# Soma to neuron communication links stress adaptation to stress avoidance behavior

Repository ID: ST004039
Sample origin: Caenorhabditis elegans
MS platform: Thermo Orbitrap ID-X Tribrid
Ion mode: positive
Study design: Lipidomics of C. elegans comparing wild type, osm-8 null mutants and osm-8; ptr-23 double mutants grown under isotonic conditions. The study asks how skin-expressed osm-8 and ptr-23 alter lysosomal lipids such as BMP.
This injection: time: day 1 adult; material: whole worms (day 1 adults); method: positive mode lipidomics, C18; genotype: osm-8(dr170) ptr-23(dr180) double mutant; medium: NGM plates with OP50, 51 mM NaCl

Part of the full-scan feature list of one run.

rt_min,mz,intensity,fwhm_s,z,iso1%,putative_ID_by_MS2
17.35,742.692,1.1e7,6,1,51,
17.35,697.634,1.0e7,6,1,47,C43H85O6+
17.35,714.661,4.9e6,6,1,49,C43H88NO6+
17.35,755.687,3.2e6,8,1,42,
17.35,794.608,2.9e6,8,1,59,
17.35,784.739,2.3e6,6,1,51,
17.35,719.616,2.2e6,6,1,46,
17.35,740.676,2.0e6,6,1,48,
17.40,814.676,1.7e7,8,1,52,C47H92NO9+
17.40,746.606,8.0e6,8,1,49,C42H85NO7P+
17.40,744.590,4.2e6,8,1,44,C42H83NO7P+
17.40,742.598,2.0e6,6,1,56,
17.40,774.601,1.9e6,8,1,53,C43H85NO8P+
17.43,831.695,1.1e7,8,1,53,
17.48,800.616,2.7e6,6,1,54,C45H87NO8P+
17.53,846.703,2.0e6,6,1,53,C48H95NO10 [M+H]+
17.58,638.608,2.9e6,8,1,45,C40H80NO4+
17.58,863.721,2.0e6,9,1,56,C48H100N2O8P+
17.60,746.606,6.8e6,6,1,45,C42H85NO7P+
17.68,728.640,3.5e6,6,1,51,C43H86NO7+
17.68,670.635,2.6e6,6,1,44,C41H83NO5 [M+H]+
17.71,828.693,3.5e6,9,1,51,
17.71,788.617,3.2e6,6,1,49,PE 39:1; C44H86NO8P [M+H]+
17.71,756.671,3.0e6,8,1,51,
17.73,758.606,2.5e6,8,1,45,
17.78,608.598,2.1e7,6,1,43,C39H78NO3+
17.78,638.608,1.6e7,8,1,46,
17.78,620.598,5.8e6,8,1,46,
17.78,590.587,4.3e6,6,1,46,C39H76NO2+
17.78,845.711,2.8e6,9,1,55,C48H98N2O7P+
17.78,630.580,2.1e6,6,1,42,
17.83,652.588,2.4e6,9,1,45,DG 37:2; C40H74O5 [M+NH4]+
17.88,670.634,1.4e7,6,1,45,C41H83NO5 [M+H]+
17.88,815.700,2.3e6,9,1,55,SM 42:1;O2; C47H95N2O6P [M+H]+
17.91,598.577,8.0e6,8,1,41,
17.91,553.519,7.7e6,6,1,39,
17.91,570.546,7.0e6,6,1,37,C35H72NO4+
17.91,828.692,5.4e6,6,1,49,C48H94NO9+
17.91,640.624,3.1e6,6,1,44,
17.91,788.616,2.7e6,8,1,48,PE 39:1; C44H86NO8P [M+H]+
17.91,611.572,2.6e6,6,1,44,
17.91,575.501,2.2e6,6,1,40,
17.99,845.710,5.6e6,9,1,55,C48H98N2O7P+
18.04,808.624,5.5e6,8,1,59,
18.11,652.624,1.2e7,6,1,47,C41H81NO4 [M+H]+
18.11,634.613,4.0e6,6,1,42,C41H79NO3 [M+H]+
18.11,706.598,2.4e6,8,1,53,
18.11,674.606,1.9e6,6,-,-,
18.16,744.593,1.9e7,6,1,54,
18.16,772.624,6.4e6,6,1,55,
18.16,749.548,2.1e6,6,1,58,
18.19,770.687,1.0e7,6,1,54,
18.19,798.718,3.9e6,6,1,54,
18.19,610.613,3.4e6,6,1,40,C39H79NO3 [M+H]+
18.19,802.632,2.5e6,8,1,45,PE 40:1; C45H88NO8P [M+H]+
18.19,684.650,2.2e6,6,-,-,C42H85NO5 [M+H]+
18.21,668.583,2.8e6,6,1,40,
18.21,600.556,2.0e6,6,1,43,C36H74NO5+
18.26,647.459,1.6e8,6,1,46,
18.29,652.624,4.1e7,6,1,45,C41H81NO4 [M+H]+
18.29,634.613,1.3e7,6,1,45,C41H80NO3+
18.29,622.614,5.2e6,6,1,41,C40H80NO3+
18.29,739.729,3.6e6,6,1,52,
18.29,674.606,3.2e6,8,1,51,
18.29,697.682,2.3e6,8,1,52,
18.32,770.723,2.4e6,6,1,56,
18.32,725.666,2.3e6,6,1,44,C45H89O6+
18.37,684.650,4.8e6,6,1,49,C42H85NO5 [M+H]+
18.37,842.708,2.7e6,6,1,53,C49H96NO9+
18.37,720.614,2.5e6,8,1,48,C44H82NO6+
18.57,814.671,1.1e7,6,1,61,
18.57,694.598,9.4e6,8,1,45,C42H76O6 [M+NH4]+
18.57,666.640,8.3e6,6,1,47,C42H84NO4+
18.57,648.629,2.4e6,6,1,49,C42H81NO3 [M+H]+
18.57,636.629,2.1e6,8,1,37,C41H81NO3 [M+H]+
18.59,722.630,3.1e6,6,1,53,
18.62,756.671,3.8e6,6,1,50,C45H90NO7+
18.62,784.702,2.7e6,6,1,57,
18.75,666.640,1.1e7,6,1,49,
18.75,636.629,8.5e6,6,1,42,C41H81NO3 [M+H]+
18.75,648.629,3.4e6,6,1,46,C42H81NO3 [M+H]+
18.80,698.666,4.3e6,6,1,49,
18.82,708.614,6.1e6,8,1,45,C43H82NO6+
18.82,736.645,3.2e6,6,1,49,
18.90,598.577,4.6e6,6,1,41,
18.90,626.608,4.2e6,6,1,41,
18.90,581.550,3.8e6,6,1,40,
18.90,668.655,2.4e6,6,1,43,C42H86NO4+
19.00,680.655,3.7e6,6,1,51,C43H86NO4+
19.03,962.723,3.4e6,6,1,70,C63H96NO6+
19.05,780.629,1.0e7,6,1,57,
19.05,722.629,4.1e6,8,1,54,C44H80O6 [M+NH4]+
19.08,734.629,2.5e6,12,1,50,TG 42:3; C45H80O6 [M+NH4]+
19.08,638.644,2.0e6,6,1,44,C41H83NO3 [M+H]+
19.10,696.613,3.1e6,6,1,50,
19.15,680.655,5.9e6,6,1,50,
19.31,748.645,5.6e6,8,1,51,TG 43:3; C46H82O6 [M+NH4]+
19.31,776.676,2.1e6,6,1,50,
19.33,714.639,5.5e6,8,1,54,C46H84NO4+
19.33,742.671,2.7e6,6,1,56,
19.36,964.739,2.1e6,6,1,81,
19.38,694.671,3.2e6,6,1,50,C44H88NO4+
19.41,722.629,3.5e6,6,1,52,C44H84NO6+
19.43,900.707,3.5e6,6,1,63,C58H94NO6+
19.46,812.655,8.8e7,6,1,57,
19.46,840.686,2.1e7,6,1,66,
19.46,817.610,4.8e6,6,1,57,
19.46,882.733,4.7e6,6,1,63,
19.46,853.681,4.3e6,6,1,56,
19.46,795.628,4.0e6,6,1,66,
19.46,838.670,3.8e6,6,1,67,
19.56,748.645,4.1e6,8,1,51,TG 43:3; C46H82O6 [M+NH4]+
19.58,736.645,5.1e6,11,1,51,
19.58,888.707,1.9e6,6,1,60,C57H94NO6+
19.61,690.639,2.0e6,8,1,52,C44H84NO4+
19.61,914.723,1.9e6,8,1,60,C59H92O6 [M+NH4]+
19.63,724.645,2.0e6,9,1,46,TG 41:1; C44H82O6 [M+NH4]+
19.68,940.739,5.8e6,6,1,71,TG 58:12; C61H94O6 [M+NH4]+
19.68,676.660,3.4e6,8,1,49,C44H86NO3+
19.68,704.692,2.0e6,5,1,51,
19.73,790.692,6.5e6,8,1,54,
19.76,762.660,1.9e7,8,1,53,C47H88NO6+
19.79,902.723,6.4e6,9,1,60,TG 55:10; C58H92O6 [M+NH4]+
19.79,966.754,2.4e6,6,1,69,TG 60:13; C63H96O6 [M+NH4]+
19.79,838.692,1.9e6,6,1,62,
19.84,788.676,3.2e6,14,1,56,TG 46:4; C49H86O6 [M+NH4]+
19.84,678.639,2.3e6,8,1,50,
19.86,750.660,9.8e6,8,1,50,
19.89,778.689,3.2e6,9,1,56,
19.91,804.708,4.9e6,6,1,59,
19.91,916.738,2.8e6,12,1,67,TG 56:10; C59H94O6 [M+NH4]+
19.91,826.692,2.1e6,8,-,-,C52H92NO6+
19.94,852.707,4.1e6,8,1,56,C54H90O6 [M+NH4]+
19.96,928.738,1.6e7,6,1,69,C60H94O6 [M+NH4]+
19.96,802.692,6.6e6,14,1,56,TG 47:4; C50H88O6 [M+NH4]+
19.96,742.671,3.3e6,9,1,55,C48H88NO4+
19.96,666.640,2.7e6,5,1,49,C42H84NO4+
19.96,956.770,2.5e6,6,1,74,
19.99,878.723,6.1e6,8,1,64,
19.99,814.692,3.7e6,12,1,60,C51H92NO6+
19.99,738.661,2.3e6,8,1,52,
20.01,664.660,2.1e6,9,1,55,
20.04,692.655,1.6e7,6,1,48,C44H86NO4+
20.04,764.676,1.1e7,9,1,54,
20.04,720.686,6.0e6,6,1,50,
20.04,762.733,5.8e6,6,1,47,
20.04,776.749,2.5e6,6,1,57,
20.04,675.628,2.2e6,6,1,46,C44H83O4+
20.06,942.754,1.6e7,8,1,67,TG 58:11; C61H96O6 [M+NH4]+
20.06,840.707,5.2e6,9,1,64,TG 50:6; C53H90O6 [M+NH4]+
20.06,970.785,2.3e6,8,1,65,
20.09,776.676,3.0e7,6,1,55,TG 45:3; C48H86O6 [M+NH4]+
20.09,804.708,8.1e6,6,1,59,
20.09,866.723,5.5e6,9,1,64,TG 52:7; C55H92O6 [M+NH4]+
20.09,846.754,3.3e6,6,1,70,
20.11,904.738,8.6e6,9,1,67,TG 55:9; C58H94O6 [M+NH4]+
20.11,828.707,5.4e6,14,1,56,C52H94NO6+
20.11,892.738,4.9e6,14,1,66,TG 54:8; C57H94O6 [M+NH4]+
20.11,916.738,3.8e6,6,1,66,
20.14,678.676,9.5e6,6,1,51,C44H88NO3+
20.14,748.754,6.9e6,6,1,54,
20.14,752.676,4.2e6,8,1,54,C46H90NO6+
20.14,706.707,3.7e6,6,-,-,
20.14,762.769,3.7e6,6,1,56,
20.14,661.649,2.5e6,5,1,49,
20.17,854.723,8.0e6,9,1,58,TG 51:6; C54H92O6 [M+NH4]+
20.19,918.754,7.7e6,11,1,59,
20.19,704.691,4.4e6,8,1,46,C46H90NO3+
20.19,774.770,2.6e6,6,1,59,
20.22,790.691,5.9e7,6,1,54,TG 46:3; C49H88O6 [M+NH4]+
20.22,818.723,1.0e7,6,1,59,
20.22,860.770,4.0e6,8,1,63,
20.24,816.707,1.4e7,9,1,62,TG 48:4; C51H90O6 [M+NH4]+
20.24,930.754,8.3e6,11,1,67,TG 57:10; C60H96O6 [M+NH4]+
20.27,944.770,6.9e6,12,1,69,TG 58:10; C61H98O6 [M+NH4]+
20.29,680.655,9.8e6,8,1,50,C43H86NO4+
20.29,750.733,6.2e6,8,1,56,
20.29,708.687,4.5e6,6,1,54,
20.29,663.629,4.2e6,6,1,47,
20.29,706.671,2.9e6,8,1,57,C45H88NO4+
20.32,778.692,2.7e7,8,1,57,TG 45:2; C48H88O6 [M+NH4]+
20.32,880.738,1.6e7,11,1,60,TG 53:7; C56H94O6 [M+NH4]+
20.32,807.727,3.5e6,8,1,26,
20.32,848.770,3.1e6,8,1,58,
20.37,906.754,2.9e7,6,1,65,TG 55:8; C58H96O6 [M+NH4]+
20.37,830.723,1.9e7,12,1,60,TG 49:4; C52H92O6 [M+NH4]+
20.37,842.723,1.3e7,11,1,58,C53H96NO6+
20.37,956.770,7.5e6,6,1,66,TG 59:11; C62H98O6 [M+NH4]+
20.37,935.788,2.9e6,6,1,35,
20.39,694.670,3.3e7,6,1,46,
20.39,764.749,1.5e7,6,1,52,
20.39,722.702,9.8e6,6,1,48,
20.39,766.691,8.8e6,8,1,49,C47H92NO6+
20.39,677.644,8.5e6,5,1,53,C44H85O4+
20.39,778.764,8.3e6,6,1,55,
20.39,735.697,3.0e6,6,-,-,
20.42,792.707,3.1e7,12,1,55,
20.42,996.835,2.2e6,8,1,70,
20.42,863.789,2.1e6,20,-,-,
20.45,868.738,2.8e7,8,1,64,
20.45,920.769,2.5e7,6,1,67,C59H102NO6+
20.45,856.738,1.4e7,14,1,59,TG 51:5; C54H94O6 [M+NH4]+
20.45,720.686,9.1e6,8,1,48,C46H90NO4+
20.45,932.769,7.6e6,11,1,71,C60H102NO6+
20.45,692.691,4.5e6,8,1,51,C45H90NO3+
20.45,762.769,4.0e6,8,1,58,
20.45,790.764,3.8e6,6,1,53,
20.45,804.780,2.2e6,6,-,-,
20.45,748.717,2.1e6,6,1,59,
20.47,804.707,6.7e7,6,1,56,
20.47,874.785,8.6e6,6,1,63,C55H104NO6+
20.50,882.754,3.3e7,8,1,62,
20.50,780.707,1.6e7,8,1,55,TG 45:1; C48H90O6 [M+NH4]+
20.50,946.785,7.0e6,6,1,70,
20.50,958.785,3.2e6,11,1,67,C62H100O6 [M+NH4]+
20.50,952.833,2.4e6,11,1,65,
20.52,706.707,7.9e6,6,1,53,C46H92NO3+
20.52,776.785,7.8e6,6,1,54,
20.52,790.801,5.1e6,5,1,59,
20.52,734.738,2.3e6,8,1,62,
20.55,818.723,9.8e7,6,1,57,
20.55,894.754,2.3e7,12,1,65,
20.55,888.801,1.1e7,12,1,65,
20.55,848.761,3.3e6,6,-,-,
20.57,844.738,4.2e7,8,1,60,
20.57,914.817,3.5e6,12,1,73,C58H108NO6+
20.60,768.707,4.6e6,5,1,53,
20.62,806.723,6.6e7,8,1,57,
20.62,908.769,4.9e7,6,1,66,
20.62,876.801,1.0e7,8,1,64,C55H106NO6+
20.62,978.848,2.8e6,9,1,82,
20.62,992.864,2.6e6,11,1,78,
20.65,858.754,5.1e7,8,1,63,TG 51:4; C54H96O6 [M+NH4]+
20.65,870.754,2.7e7,11,1,61,
20.65,934.785,1.3e7,8,1,69,TG 57:8; C60H100O6 [M+NH4]+
20.65,708.686,1.2e7,6,1,51,
20.65,778.765,1.1e7,6,1,50,
20.65,928.832,4.5e6,14,1,72,
20.65,691.659,4.2e6,6,1,53,
20.65,736.718,4.1e6,6,1,48,
20.65,940.833,2.7e6,12,1,64,
20.67,782.722,4.6e6,8,1,60,TG 45:0; C48H92O6 [M+NH4]+
20.70,820.739,7.0e7,12,1,58,TG 48:2; C51H94O6 [M+NH4]+
20.70,884.770,3.6e7,9,1,63,
20.70,922.785,2.7e7,8,1,73,
20.70,890.817,1.1e7,17,1,65,C56H108NO6+
20.70,792.780,6.2e6,11,1,58,
20.70,864.802,5.6e6,8,1,55,
20.70,954.848,4.3e6,11,1,69,
20.70,948.801,3.8e6,9,1,74,
20.70,950.816,2.9e6,8,1,69,
20.70,960.801,2.3e6,8,1,72,C62H106NO6+
20.72,896.770,3.1e7,8,1,63,
20.72,794.723,3.0e7,8,1,53,
20.72,722.702,8.4e6,6,-,-,
20.72,806.796,4.2e6,8,1,47,
20.72,750.734,2.4e6,6,1,61,
20.72,705.676,2.3e6,5,-,-,C46H89O4+
20.72,966.848,2.2e6,18,1,73,
20.75,832.738,1.0e8,14,1,56,TG 49:3; C52H94O6 [M+NH4]+
20.75,898.785,2.2e7,15,1,64,TG 54:5; C57H100O6 [M+NH4]+
20.75,916.832,1.9e7,11,1,71,
20.75,902.817,1.3e7,18,1,70,C57H108NO6+
20.75,968.864,3.5e6,15,1,66,
20.75,980.864,3.0e6,9,1,70,
20.75,720.723,1.9e6,6,1,46,C47H94NO3+
20.75,790.801,1.9e6,8,1,64,
20.78,910.785,2.6e7,9,1,64,
20.78,878.817,1.1e7,8,1,55,
20.80,846.754,1.4e8,9,1,58,TG 50:3; C53H96O6 [M+NH4]+
20.80,808.739,5.4e7,6,1,55,
20.80,924.799,1.0e7,21,1,67,C59H106NO6+
20.80,892.832,7.8e6,9,1,65,
20.80,994.879,2.2e6,8,1,66,
20.83,872.769,7.6e7,8,1,63,
20.83,942.848,8.1e6,11,1,64,
20.88,834.754,1.8e8,6,1,58,
20.88,904.832,2.9e7,8,1,62,C57H110NO6+
20.88,936.801,1.3e7,8,1,69,
20.88,956.864,9.4e6,9,1,73,
20.88,796.739,6.0e6,6,1,55,TG 46:0; C49H94O6 [M+NH4]+
20.90,886.785,7.8e7,8,1,65,TG 53:4; C56H100O6 [M+NH4]+
20.90,918.848,2.7e7,8,1,64,
20.90,970.879,7.2e6,8,1,83,
20.90,982.879,3.0e6,9,1,71,
20.93,848.769,1.2e8,6,1,59,TG 50:2; C53H98O6 [M+NH4]+
20.93,912.801,2.5e7,6,1,64,TG 55:5; C58H102O6 [M+NH4]+
20.93,811.758,2.8e6,5,-,-,
20.93,736.718,2.2e6,6,1,44,
20.93,996.895,1.9e6,8,1,69,
20.95,829.798,5.2e7,5,1,56,
20.95,822.754,3.5e7,6,1,58,TG 48:1; C51H96O6 [M+NH4]+
20.95,899.876,9.1e6,5,1,65,
20.95,913.891,8.9e6,5,1,56,
20.95,857.829,6.8e6,5,1,52,
20.95,938.814,4.8e6,20,1,58,C60H104O6 [M+NH4]+
20.95,855.814,3.9e6,5,-,-,
20.95,828.792,3.4e6,5,-,-,
20.98,860.770,2.0e8,6,1,59,TG 51:3; C54H98O6 [M+NH4]+
20.98,930.848,2.6e7,6,1,64,
20.98,708.686,3.1e6,8,1,58,
21.00,944.864,3.0e7,9,1,69,
21.03,874.785,2.0e8,6,1,60,
21.03,836.770,4.4e7,6,1,57,
21.03,906.848,9.7e6,9,1,67,C57H112NO6+
21.03,920.863,7.8e6,15,1,71,
21.05,900.801,4.7e7,12,1,65,
21.05,958.879,2.7e7,9,1,65,
21.08,926.816,7.9e6,14,1,63,TG 56:5; C59H104O6 [M+NH4]+
21.08,984.895,5.0e6,9,1,72,
21.11,862.785,1.7e8,6,1,60,
21.11,914.816,3.5e7,9,1,65,TG 55:4; C58H104O6 [M+NH4]+
21.11,932.863,2.7e7,8,1,70,
21.11,824.770,4.5e6,8,1,52,
21.11,998.911,3.4e6,6,1,76,
21.13,946.879,3.1e7,8,1,70,
21.13,940.833,6.8e6,8,1,74,TG 57:5; C60H106O6 [M+NH4]+
21.16,876.801,1.2e8,6,1,61,
21.18,888.801,1.6e8,12,1,62,TG 53:3; C56H102O6 [M+NH4]+
21.18,850.786,3.5e7,8,1,60,
21.21,972.895,3.1e7,12,1,71,C62H118NO6+
21.21,934.877,9.1e6,14,1,68,
21.23,902.817,1.6e8,8,1,64,
21.23,864.801,3.4e7,8,1,62,
21.23,928.832,2.3e7,8,1,68,TG 56:4; C59H106O6 [M+NH4]+
21.23,986.911,2.1e7,8,1,72,
21.26,916.832,9.4e7,11,1,63,TG 55:3; C58H106O6 [M+NH4]+
21.26,954.848,2.3e6,8,1,61,
21.26,1012.926,2.1e6,8,1,63,
21.26,839.789,2.0e6,12,1,34,
21.28,890.817,1.4e8,6,1,60,
21.28,960.895,2.5e7,6,1,68,
21.28,942.848,1.1e7,11,1,70,TG 57:4; C60H108O6 [M+NH4]+
21.31,974.910,2.3e7,9,1,70,
21.31,853.805,2.3e6,8,1,33,
21.34,904.832,7.5e7,9,1,62,TG 54:2; C57H106O6 [M+NH4]+
21.34,988.926,1.2e7,12,1,62,
21.36,878.817,3.6e7,6,1,64,
21.36,962.908,7.0e6,12,1,69,
21.36,949.899,4.9e6,14,1,38,
21.39,930.848,1.1e8,6,1,64,
21.39,1000.926,1.6e7,12,1,77,
21.39,958.880,1.4e7,6,-,-,
21.39,1014.942,1.2e7,6,1,72,
21.39,956.864,1.1e7,6,1,66,TG 58:4; C61H110O6 [M+NH4]+
21.41,893.836,1.5e7,8,1,32,
21.41,867.820,2.7e6,9,1,28,
21.41,971.881,2.2e6,14,-,-,
21.46,918.848,4.8e7,6,1,61,
21.46,369.352,1.1e7,6,-,-,C27H45+
21.46,1333.322,7.1e6,6,-,-,
21.46,1002.939,6.0e6,14,1,72,
21.46,1335.329,3.2e6,6,-,-,
21.46,675.678,2.7e6,6,-,-,
21.51,906.848,2.6e7,8,1,64,TG 54:1; C57H108O6 [M+NH4]+
21.51,944.864,2.2e7,14,1,67,TG 57:3; C60H110O6 [M+NH4]+
21.51,874.822,1.2e7,6,1,59,
21.51,888.838,6.9e6,8,1,62,
21.51,977.929,2.9e6,14,-,-,
21.51,970.880,2.8e6,14,-,-,TG 59:4; C62H112O6 [M+NH4]+
21.51,1028.958,2.2e6,11,1,78,
21.51,900.838,2.1e6,8,1,70,
21.54,958.880,1.4e7,8,1,73,TG 58:3; C61H112O6 [M+NH4]+
21.54,902.853,5.4e6,14,1,65,
21.54,862.822,3.8e6,8,1,59,
21.54,492.405,3.4e6,49,1,31,C30H54NO4+
21.54,991.945,2.0e6,9,1,38,
21.54,984.895,1.9e6,6,1,68,TG 60:4; C63H114O6 [M+NH4]+
21.56,932.864,2.8e7,9,1,65,TG 56:2; C59H110O6 [M+NH4]+
21.56,876.837,1.8e7,6,1,62,C56H110NO5+
21.56,946.915,2.3e6,5,1,68,
21.59,921.867,6.9e6,11,1,34,
21.59,1016.957,3.0e6,12,1,77,
21.61,946.879,2.9e7,6,1,65,
21.61,972.895,6.9e6,12,1,73,C62H118NO6+
21.61,890.853,5.4e6,11,1,64,
21.64,391.284,6.1e6,301,-,-,
21.64,478.389,6.1e6,200,1,31,C29H52NO4+
21.64,1030.973,2.1e6,9,1,77,
21.66,960.895,1.2e7,12,1,70,TG 58:2; C61H114O6 [M+NH4]+
21.66,934.879,1.1e7,8,1,63,
21.66,916.869,2.8e6,9,1,65,
21.69,986.911,2.6e6,17,1,74,
21.74,904.869,6.3e6,6,1,63,C58H114NO5+
21.74,949.898,2.9e6,18,-,-,
21.77,974.911,1.1e7,8,1,70,TG 59:2; C62H116O6 [M+NH4]+
21.84,963.915,2.8e6,6,1,39,
21.89,988.927,3.4e6,21,1,72,TG 60:2; C63H118O6 [M+NH4]+
21.94,1002.942,3.7e6,8,1,72,TG 61:2; C64H120O6 [M+NH4]+
26.08,436.342,2.1e6,279,1,28,C26H46NO4+
26.37,268.998,9.4e6,6,1,6,
26.37,433.005,2.0e6,6,1,9,
